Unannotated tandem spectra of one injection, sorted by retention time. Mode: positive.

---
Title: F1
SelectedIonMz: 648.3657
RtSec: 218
MZ: [102.066, 103.039, 133.084, 149.058, 177.113, 185.101, 199.120, 221.132, 243.148, 265.158, 272.100, 287.172, 305.167, 307.152, 308.190, 309.192, 331.208, 331.707, 335.180, 337.102, 337.195, 338.109, 365.131, 397.243, 421.265, 485.304, 494.225, 527.300, 550.164, 561.601, 573.350, 581.708, 582.855, 626.381, 627.516, 646.363]
abundance: [4, 8, 19, 6, 8, 4, 6, 10, 6, 6, 4, 4, 6, 6, 5, 5, 5, 4, 6, 100, 6, 15, 5, 6, 4, 6, 5, 4, 4, 4, 6, 4, 4, 7, 4, 7]

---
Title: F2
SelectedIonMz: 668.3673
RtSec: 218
MZ: [117.090, 131.069, 133.085, 145.066, 147.046, 149.043, 177.042, 177.109, 181.050, 189.129, 191.073, 195.052, 221.063, 313.154, 321.179, 327.174, 334.087, 353.223, 364.200, 365.133, 656.911, 657.403, 659.392, 659.887, 665.416, 665.916, 666.419]
abundance: [8, 4, 10, 11, 7, 6, 6, 6, 6, 4, 6, 7, 8, 5, 4, 7, 4, 6, 4, 5, 6, 6, 5, 8, 100, 82, 24]

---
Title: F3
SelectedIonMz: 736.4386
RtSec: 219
MZ: [105.032, 107.051, 129.092, 133.084, 135.106, 178.999, 191.227, 218.096, 221.132, 223.107, 235.159, 249.144, 265.162, 275.109, 277.112, 310.190, 335.192, 389.104, 392.137, 393.215, 393.390, 394.244, 397.239, 409.168, 434.155, 437.230, 476.126, 492.291, 495.078, 511.959, 534.248, 690.411, 712.367, 719.437, 720.449, 721.453]
abundance: [33, 44, 54, 37, 30, 30, 35, 30, 46, 29, 30, 30, 43, 35, 32, 53, 30, 30, 39, 30, 33, 30, 42, 34, 32, 35, 37, 35, 38, 32, 30, 33, 33, 56, 100, 33]

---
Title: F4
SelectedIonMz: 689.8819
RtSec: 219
MZ: [89.060, 125.083, 133.084, 144.075, 175.094, 177.111, 221.134, 287.140, 349.197, 351.211, 365.130, 365.184, 375.179, 678.908, 679.421, 681.393, 687.430, 687.932]
abundance: [4, 3, 25, 9, 4, 6, 5, 3, 4, 3, 8, 5, 5, 10, 9, 6, 100, 58]

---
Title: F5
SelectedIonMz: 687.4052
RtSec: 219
MZ: [89.058, 102.064, 124.080, 131.070, 133.083, 134.085, 144.075, 146.096, 155.100, 166.087, 177.109, 199.128, 221.137, 331.170, 341.126, 349.188, 371.227, 375.166, 655.356, 673.981, 678.918, 679.424, 679.935, 680.412, 681.395]
abundance: [18, 19, 42, 16, 100, 18, 19, 12, 15, 14, 37, 13, 26, 17, 13, 13, 12, 16, 14, 12, 27, 30, 23, 14, 13]

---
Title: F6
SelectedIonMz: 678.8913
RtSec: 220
MZ: [133.083, 144.074, 177.108, 221.137, 309.187, 333.129, 334.133, 337.103, 337.200, 338.105, 365.134, 366.136, 675.382, 675.894, 677.368]
abundance: [9, 3, 11, 3, 3, 17, 7, 41, 6, 10, 100, 23, 6, 3, 6]

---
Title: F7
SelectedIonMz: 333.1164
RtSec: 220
MZ: [105.032, 106.037, 145.097, 147.115, 149.058, 150.061, 151.064, 175.113, 211.169, 225.113, 243.176, 253.124, 261.070, 262.193, 279.194, 280.197, 290.230, 293.212, 297.201]
abundance: [24, 6, 3, 3, 100, 23, 4, 3, 3, 3, 3, 3, 5, 3, 9, 4, 3, 3, 4]

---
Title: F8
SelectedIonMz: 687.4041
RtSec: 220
MZ: [102.068, 120.043, 133.084, 144.077, 157.103, 164.100, 177.109, 178.123, 256.988, 289.176, 318.204, 333.129, 347.180, 349.197, 365.132, 375.189, 395.240, 415.141, 529.828, 570.855, 656.297, 662.904, 678.911, 679.406, 681.393, 682.410, 684.718, 685.337]
abundance: [24, 23, 100, 43, 24, 24, 36, 23, 22, 22, 26, 84, 22, 28, 49, 25, 22, 29, 22, 23, 30, 21, 35, 25, 33, 24, 32, 32]

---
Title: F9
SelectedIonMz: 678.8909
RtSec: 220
MZ: [333.129, 337.102, 338.106, 365.133, 365.193, 366.135, 367.209]
abundance: [14, 47, 8, 100, 6, 19, 3]

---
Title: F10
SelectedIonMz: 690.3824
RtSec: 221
MZ: [97.060, 102.065, 124.082, 131.070, 133.083, 134.090, 187.141, 203.121, 208.058, 288.684, 333.130, 334.132, 337.110, 349.191, 350.163, 351.215, 365.138, 375.086, 376.171, 437.238, 528.255, 529.329, 560.339, 571.121, 573.666, 605.363, 626.373, 648.883, 686.264, 686.411, 686.917, 687.432, 687.940, 687.994, 688.375, 688.439]
abundance: [17, 30, 16, 17, 46, 17, 16, 16, 16, 16, 25, 21, 19, 27, 17, 23, 43, 16, 16, 22, 17, 27, 18, 16, 17, 17, 16, 18, 16, 27, 16, 100, 54, 17, 32, 31]

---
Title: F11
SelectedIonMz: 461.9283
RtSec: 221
MZ: [102.065, 124.079, 133.084, 134.086, 146.092, 155.097, 175.099, 176.119, 177.110, 197.038, 199.123, 200.058, 211.058, 212.133, 221.136, 243.147, 261.117, 265.161, 266.175, 271.167, 279.840, 287.174, 293.164, 307.172, 309.186, 327.199, 371.226, 377.091, 397.247, 425.249, 444.259, 460.261]
abundance: [24, 23, 74, 11, 17, 61, 9, 7, 100, 8, 80, 8, 10, 7, 88, 48, 7, 49, 7, 7, 8, 21, 7, 8, 9, 10, 7, 8, 8, 10, 8, 8]

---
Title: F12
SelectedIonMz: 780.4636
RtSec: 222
MZ: [105.036, 105.068, 163.068, 174.120, 176.082, 215.027, 225.910, 246.151, 251.062, 267.093, 276.047, 327.204, 342.700, 365.134, 365.226, 379.144, 389.217, 389.967, 414.025, 420.772, 432.128, 458.170, 483.941, 493.801, 542.700, 565.098, 567.625, 574.657, 584.334, 593.831, 628.159, 651.305, 743.390, 763.461, 764.464, 776.630]
abundance: [29, 29, 31, 27, 31, 29, 28, 28, 29, 42, 27, 44, 28, 100, 27, 29, 31, 29, 27, 28, 33, 27, 29, 33, 29, 28, 28, 28, 28, 28, 27, 28, 54, 79, 34, 31]

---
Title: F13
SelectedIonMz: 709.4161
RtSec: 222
MZ: [133.084, 144.076, 177.108, 195.048, 221.130, 243.097, 365.134, 365.186, 366.134, 367.139, 367.205, 605.192, 700.921]
abundance: [9, 6, 12, 4, 3, 3, 100, 4, 27, 4, 3, 3, 5]

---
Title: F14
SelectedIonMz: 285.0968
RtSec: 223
MZ: [91.056, 104.079, 105.036, 113.057, 117.087, 121.101, 125.097, 139.108, 161.995, 167.137, 177.163, 190.123, 191.107, 191.163, 197.058, 199.133, 199.172, 207.081, 211.074, 216.095, 221.133, 223.204, 228.067, 235.135, 247.243, 249.187, 253.174, 264.034, 264.067, 267.099, 268.153, 283.143]
abundance: [33, 33, 48, 38, 31, 40, 43, 33, 38, 33, 36, 41, 31, 47, 45, 40, 34, 34, 40, 36, 47, 43, 50, 45, 43, 38, 34, 47, 34, 53, 36, 100]

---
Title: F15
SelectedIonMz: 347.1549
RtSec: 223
MZ: [101.059, 105.032, 129.053, 131.088, 134.105, 139.037, 147.062, 151.099, 164.074, 165.080, 175.142, 188.132, 193.148, 201.110, 202.110, 203.124, 205.132, 211.167, 212.168, 219.124, 220.126, 222.160, 227.068, 227.165, 235.168, 236.166, 271.085, 289.161, 293.210, 294.210, 295.145, 300.067, 301.070, 311.218, 313.226, 345.179]
abundance: [5, 3, 9, 4, 4, 4, 4, 7, 6, 5, 6, 4, 3, 100, 13, 6, 4, 8, 4, 4, 4, 3, 4, 3, 4, 4, 4, 3, 13, 4, 4, 4, 5, 13, 4, 5]

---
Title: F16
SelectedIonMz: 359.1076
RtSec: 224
MZ: [105.032, 163.074, 164.076, 295.152, 329.099]
abundance: [16, 100, 7, 3, 4]

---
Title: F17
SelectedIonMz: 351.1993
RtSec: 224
MZ: [99.046, 105.073, 107.083, 110.976, 111.044, 121.062, 129.054, 132.082, 133.103, 137.031, 137.096, 149.024, 153.090, 165.089, 165.123, 167.031, 168.977, 171.099, 183.098, 201.105, 207.116, 207.136, 208.178, 211.127, 235.125, 239.071, 255.157, 261.161, 265.079, 321.168, 333.204, 335.211, 336.198, 337.138, 349.165, 349.193]
abundance: [6, 4, 5, 5, 6, 5, 5, 5, 5, 9, 6, 6, 8, 6, 9, 4, 7, 5, 9, 6, 5, 4, 5, 10, 4, 5, 13, 5, 10, 6, 8, 9, 5, 100, 9, 22]

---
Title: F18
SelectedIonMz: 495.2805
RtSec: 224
MZ: [102.065, 124.078, 133.084, 134.088, 155.097, 177.111, 199.123, 221.135, 222.135, 230.152, 232.130, 243.148, 265.161, 266.166, 274.177, 287.178, 300.189, 309.191, 329.870, 337.103, 339.711, 353.216, 397.236, 487.970, 488.004, 489.955, 491.290, 493.272, 493.306]
abundance: [25, 25, 60, 29, 16, 86, 67, 100, 22, 14, 20, 64, 51, 16, 15, 15, 17, 21, 21, 15, 15, 25, 14, 18, 16, 18, 20, 46, 31]

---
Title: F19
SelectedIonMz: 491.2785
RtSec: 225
MZ: [102.066, 124.078, 133.084, 146.091, 147.048, 155.097, 168.104, 175.094, 177.110, 178.110, 199.124, 200.123, 219.123, 221.136, 230.145, 243.149, 244.146, 265.163, 280.171, 283.167, 287.175, 309.188, 310.195, 327.196, 353.215, 371.225, 397.245, 415.253, 486.948]
abundance: [15, 12, 74, 23, 7, 38, 8, 12, 86, 11, 53, 12, 14, 100, 7, 64, 13, 51, 9, 8, 19, 14, 9, 7, 10, 7, 7, 9, 7]

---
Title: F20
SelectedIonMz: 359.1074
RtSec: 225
MZ: [105.032, 106.035, 107.049, 118.053, 163.074, 164.076, 171.098, 177.088, 213.086, 257.064, 319.091, 343.189, 356.280]
abundance: [30, 8, 3, 3, 100, 11, 4, 5, 8, 3, 4, 3, 3]

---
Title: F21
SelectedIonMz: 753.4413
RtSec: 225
MZ: [123.083, 126.061, 127.072, 131.085, 133.085, 134.087, 144.081, 149.094, 166.092, 175.089, 177.112, 209.115, 213.129, 223.128, 235.128, 282.135, 337.101, 338.111, 339.223, 362.200, 365.134, 371.229, 384.735, 394.238, 405.693, 507.200, 537.295, 629.315, 733.357, 745.619, 751.264, 751.401]
abundance: [48, 45, 41, 52, 98, 41, 48, 43, 100, 39, 82, 41, 39, 48, 43, 39, 54, 55, 46, 45, 82, 46, 38, 43, 43, 48, 52, 43, 41, 46, 41, 57]

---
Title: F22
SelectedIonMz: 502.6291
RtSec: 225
MZ: [117.088, 124.080, 133.084, 147.047, 155.098, 166.085, 175.094, 177.109, 189.838, 191.069, 195.098, 199.123, 219.120, 221.138, 233.075, 243.148, 265.163, 287.144, 287.172, 298.164, 309.190, 331.188, 337.100, 384.197, 393.911, 496.967, 497.305]
abundance: [17, 22, 71, 24, 18, 22, 15, 100, 14, 20, 13, 59, 18, 74, 15, 54, 42, 13, 32, 19, 22, 21, 13, 15, 19, 18, 32]

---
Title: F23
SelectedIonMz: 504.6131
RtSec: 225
MZ: [102.065, 117.089, 124.080, 133.084, 144.073, 146.093, 155.097, 168.101, 177.109, 178.112, 199.123, 221.136, 222.142, 232.128, 233.072, 243.149, 265.163, 283.175, 287.178, 307.165, 309.189, 331.169, 355.121, 393.213, 397.740, 441.262, 496.984, 502.981]
abundance: [22, 8, 19, 59, 10, 10, 31, 11, 69, 9, 38, 100, 11, 11, 15, 75, 64, 10, 10, 8, 18, 9, 11, 8, 9, 21, 10, 24]

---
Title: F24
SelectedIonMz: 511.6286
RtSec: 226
MZ: [102.067, 117.089, 133.085, 134.084, 144.077, 146.090, 155.096, 177.110, 189.091, 199.122, 221.136, 222.136, 232.129, 243.147, 254.142, 265.161, 276.152, 295.688, 309.188, 314.868, 315.192, 330.210, 331.206, 365.140, 453.240, 502.989, 503.309, 504.963, 505.974, 506.303, 509.975]
abundance: [15, 13, 100, 11, 9, 16, 21, 44, 11, 22, 48, 13, 9, 45, 16, 19, 12, 12, 16, 10, 22, 10, 12, 9, 11, 9, 10, 11, 9, 11, 9]

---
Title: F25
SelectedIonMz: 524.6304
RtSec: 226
MZ: [124.078, 133.084, 144.077, 177.110, 188.100, 243.145, 292.841, 365.134, 437.233, 511.980, 513.301, 517.321, 517.655, 517.810, 517.991, 518.626, 518.974, 519.308, 519.980, 520.630, 520.965, 521.294, 521.784, 521.966, 522.270, 522.998]
abundance: [15, 31, 18, 29, 27, 15, 15, 42, 17, 26, 23, 100, 80, 18, 36, 22, 93, 77, 16, 63, 19, 23, 18, 16, 16, 69]

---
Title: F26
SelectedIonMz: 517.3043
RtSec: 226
MZ: [103.017, 133.083, 177.110, 188.102, 210.113, 221.138, 232.127, 243.150, 254.139, 265.164, 278.157, 295.687, 393.202, 419.232, 509.292, 511.982, 512.312, 512.654, 513.299, 513.969, 514.626]
abundance: [21, 100, 36, 39, 26, 48, 37, 43, 27, 44, 24, 25, 21, 21, 20, 33, 38, 21, 60, 30, 33]

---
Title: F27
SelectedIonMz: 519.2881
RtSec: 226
MZ: [124.080, 133.084, 177.110, 199.123, 210.116, 221.138, 230.152, 232.130, 243.153, 254.140, 265.164, 276.158, 277.141, 307.855, 317.702, 320.185, 337.105, 375.203, 438.281, 480.762, 511.981, 512.314, 512.654, 513.297, 513.974, 517.326, 517.658]
abundance: [16, 41, 55, 31, 27, 25, 19, 18, 22, 42, 16, 16, 17, 17, 16, 16, 17, 16, 16, 15, 57, 42, 16, 15, 15, 100, 74]

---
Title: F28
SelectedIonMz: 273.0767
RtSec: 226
MZ: [102.053, 103.057, 107.084, 111.047, 116.059, 117.075, 118.071, 125.058, 125.096, 143.104, 145.099, 149.131, 151.109, 160.070, 162.073, 163.070, 167.042, 175.012, 181.096, 182.127, 187.012, 188.016, 205.026, 207.176, 209.095, 214.170, 215.043, 216.043, 217.189, 233.051, 235.140, 237.037, 257.250, 258.197, 271.098, 271.266]
abundance: [11, 6, 7, 6, 11, 6, 6, 6, 7, 7, 6, 7, 6, 6, 40, 8, 6, 21, 7, 7, 43, 11, 6, 6, 9, 7, 100, 17, 7, 13, 6, 6, 6, 8, 10, 7]

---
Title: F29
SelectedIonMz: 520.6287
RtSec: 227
MZ: [102.067, 124.080, 133.084, 146.094, 147.048, 155.098, 168.105, 175.092, 177.110, 186.117, 190.119, 199.123, 221.136, 222.138, 235.100, 243.150, 244.154, 265.162, 266.168, 279.837, 287.175, 287.682, 309.188, 315.186, 331.199, 353.217, 397.238, 441.277, 485.300, 517.320, 517.656, 518.973]
abundance: [17, 14, 47, 17, 7, 37, 15, 7, 82, 6, 7, 67, 100, 8, 6, 64, 6, 61, 8, 7, 26, 10, 21, 6, 6, 11, 7, 7, 6, 9, 11, 11]

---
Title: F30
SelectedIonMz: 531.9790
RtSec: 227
MZ: [124.081, 133.084, 177.110, 210.117, 221.135, 223.152, 232.125, 265.163, 275.150, 276.155, 287.172, 307.167, 314.861, 339.714, 393.209, 409.225, 430.245, 437.233, 459.268, 526.323, 526.657, 526.987, 527.326, 528.308, 528.979, 530.319]
abundance: [25, 92, 55, 27, 36, 23, 28, 47, 22, 20, 22, 23, 36, 25, 21, 24, 23, 20, 20, 30, 100, 40, 22, 20, 20, 44]

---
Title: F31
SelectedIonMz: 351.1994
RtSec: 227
MZ: [106.993, 125.089, 128.060, 132.956, 142.118, 143.080, 147.050, 151.103, 165.125, 171.066, 177.092, 179.108, 189.090, 193.114, 208.015, 211.135, 220.011, 233.072, 251.132, 260.124, 267.148, 278.221, 283.061, 287.163, 289.141, 290.081, 301.070, 315.193, 316.086, 317.214, 333.095, 335.220, 342.733, 343.141, 349.165, 349.197]
abundance: [21, 19, 18, 20, 18, 44, 19, 27, 24, 20, 33, 21, 21, 18, 18, 19, 20, 23, 21, 22, 21, 20, 18, 20, 19, 19, 19, 19, 26, 28, 22, 31, 26, 20, 53, 100]

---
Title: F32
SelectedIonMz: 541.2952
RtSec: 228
MZ: [102.068, 124.076, 133.083, 147.045, 177.111, 199.122, 221.135, 232.125, 243.145, 274.177, 276.149, 353.214, 375.204, 525.281, 526.317, 526.660, 527.325, 527.978, 532.330, 532.666, 533.295, 533.329, 533.650, 533.983, 534.319, 535.302, 535.627, 535.976, 538.609, 538.671, 539.325, 539.660]
abundance: [11, 11, 25, 17, 24, 15, 18, 11, 14, 11, 14, 11, 11, 13, 11, 10, 12, 15, 22, 10, 13, 10, 48, 40, 28, 12, 21, 10, 12, 19, 100, 66]

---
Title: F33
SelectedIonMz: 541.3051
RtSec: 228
MZ: [102.066, 124.079, 133.084, 144.076, 155.099, 166.085, 177.109, 188.100, 199.122, 210.114, 219.115, 221.137, 232.125, 243.147, 265.163, 270.836, 302.171, 309.191, 337.097, 344.211, 345.863, 353.212, 494.300, 510.003, 533.982, 535.318, 535.654, 535.990, 536.654, 538.011, 538.294, 538.982, 539.324, 539.661]
abundance: [21, 16, 88, 15, 36, 14, 100, 14, 70, 42, 19, 79, 22, 44, 70, 15, 16, 29, 17, 20, 15, 14, 15, 17, 27, 30, 22, 22, 15, 15, 18, 15, 43, 27]

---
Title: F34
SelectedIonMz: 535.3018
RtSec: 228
MZ: [102.067, 117.089, 124.079, 133.084, 155.096, 168.106, 177.110, 190.122, 199.123, 212.129, 221.135, 243.149, 244.150, 265.162, 266.165, 287.175, 309.185, 309.689, 331.197, 337.101, 338.108, 353.213, 371.228, 441.272, 526.322, 526.641, 531.327, 532.336, 532.662, 532.961, 533.654]
abundance: [14, 7, 7, 48, 16, 9, 71, 10, 58, 7, 100, 58, 10, 50, 13, 33, 31, 9, 9, 8, 7, 10, 7, 11, 8, 7, 8, 10, 8, 7, 10]

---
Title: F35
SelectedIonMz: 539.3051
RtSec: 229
MZ: [102.066, 124.079, 131.069, 133.084, 155.098, 177.111, 199.123, 221.137, 243.150, 254.140, 265.160, 274.175, 287.171, 292.184, 296.190, 300.186, 300.854, 301.843, 309.187, 344.213, 353.215, 354.221, 388.239, 441.273, 512.328, 532.336, 533.987, 535.319, 535.662, 536.327, 537.332, 537.675]
abundance: [38, 16, 22, 67, 28, 63, 46, 95, 100, 21, 62, 15, 17, 16, 16, 16, 16, 16, 20, 23, 20, 20, 15, 19, 15, 16, 25, 23, 28, 19, 21, 25]

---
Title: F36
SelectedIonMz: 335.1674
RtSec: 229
MZ: [105.033, 109.062, 109.101, 111.081, 150.061, 150.984, 158.973, 175.108, 196.054, 205.060, 206.973, 207.076, 209.057, 211.068, 215.027, 223.036, 223.078, 227.101, 230.101, 234.084, 238.085, 239.957, 247.049, 251.072, 257.975, 266.989, 267.033, 267.060, 277.136, 295.032, 295.068, 296.027, 314.939, 317.172, 317.296, 333.162]
abundance: [79, 20, 23, 19, 100, 22, 21, 19, 20, 26, 19, 24, 23, 22, 19, 22, 23, 19, 23, 20, 23, 18, 20, 25, 34, 19, 25, 22, 26, 29, 83, 35, 21, 27, 24, 38]

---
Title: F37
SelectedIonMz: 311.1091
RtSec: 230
MZ: [105.031, 160.989, 179.001, 197.011, 214.072, 215.021, 223.078, 224.079, 225.075, 232.083, 251.057, 269.068]
abundance: [11, 12, 10, 12, 9, 6, 100, 7, 4, 21, 5, 6]

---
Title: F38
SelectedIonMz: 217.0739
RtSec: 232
MZ: [97.101, 105.028, 115.048, 117.068, 123.048, 128.059, 130.070, 141.087, 142.080, 143.085, 145.099, 155.080, 157.004, 157.100, 160.990, 165.133, 169.060, 171.118, 173.082, 174.130, 175.013, 181.093, 181.123, 183.097, 187.013, 199.111, 200.113, 201.106, 215.084]
abundance: [34, 30, 22, 30, 27, 25, 26, 32, 29, 26, 27, 26, 29, 52, 30, 32, 33, 34, 29, 26, 26, 27, 29, 29, 56, 90, 25, 100, 29]

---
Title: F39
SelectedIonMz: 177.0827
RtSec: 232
MZ: [105.032, 106.035, 119.090, 123.042, 129.018, 156.056]
abundance: [100, 10, 3, 25, 5, 4]

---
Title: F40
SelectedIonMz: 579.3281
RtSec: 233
MZ: [102.066, 117.090, 124.079, 133.084, 146.093, 155.098, 164.102, 168.103, 175.092, 177.110, 199.122, 212.133, 221.137, 222.139, 243.149, 265.161, 279.838, 287.174, 309.186, 331.203, 353.220, 384.730, 385.234, 397.238, 406.248, 441.265, 529.328, 577.668]
abundance: [8, 8, 8, 60, 7, 16, 9, 6, 7, 64, 49, 8, 83, 9, 100, 62, 6, 34, 29, 13, 7, 7, 7, 9, 7, 10, 9, 8]

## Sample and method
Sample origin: Homo sapiens
Instrument: maXis
Material: skin swab
Data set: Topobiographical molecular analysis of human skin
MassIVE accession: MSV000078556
